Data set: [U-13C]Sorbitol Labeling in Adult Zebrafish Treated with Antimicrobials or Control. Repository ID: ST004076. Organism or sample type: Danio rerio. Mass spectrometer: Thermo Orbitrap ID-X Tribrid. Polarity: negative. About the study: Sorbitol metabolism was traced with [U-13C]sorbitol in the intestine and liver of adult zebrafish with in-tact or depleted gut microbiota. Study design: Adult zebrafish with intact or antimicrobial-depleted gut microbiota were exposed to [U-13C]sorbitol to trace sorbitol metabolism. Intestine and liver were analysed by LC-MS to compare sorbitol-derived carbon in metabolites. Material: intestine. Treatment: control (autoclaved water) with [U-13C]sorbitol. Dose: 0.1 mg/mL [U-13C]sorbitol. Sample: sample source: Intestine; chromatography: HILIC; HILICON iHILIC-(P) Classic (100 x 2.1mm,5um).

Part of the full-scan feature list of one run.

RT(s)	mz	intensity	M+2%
321	286.088	4.3e3	-
321	134.865	3.8e3	-
321	346.133	3.6e3	-
321	663.213	3.5e3	-
321	132.868	1.1e4	-
321	222.100	5.2e3	-
321	707.333	5.0e3	-
322	189.077	2.3e4	-
322	171.071	6.2e3	-
322	112.052	5.3e3	-
323	131.091	1.2e5	-
323	130.084	1.2e4	-
323	256.044	4.3e3	-
323	87.009	3.7e3	-
323	139.051	4.5e3	-
323	392.156	3.5e3	-
324	127.077	1.2e5	-
324	193.017	3.9e3	-
324	101.024	3.4e4	-
325	145.014	1.9e4	-
325	129.020	1.4e4	-
325	114.936	1.4e4	-
326	191.020	2.4e4	9
326	363.076	3.9e3	-
327	199.097	4.0e3	-
327	145.051	1.4e4	-
327	79.957	7.4e3	-
327	320.092	6.1e3	-
327	172.071	5.5e3	-
329	242.079	1.3e5	-
329	346.082	2.3e4	-
329	302.099	1.7e4	-
329	217.004	6.2e3	-
329	243.081	5.6e3	-
329	255.985	5.3e3	-
329	317.018	4.4e3	-
329	209.969	1.1e4	-
329	180.052	3.8e3	-
329	357.083	3.6e3	-
330	150.889	4.0e3	-
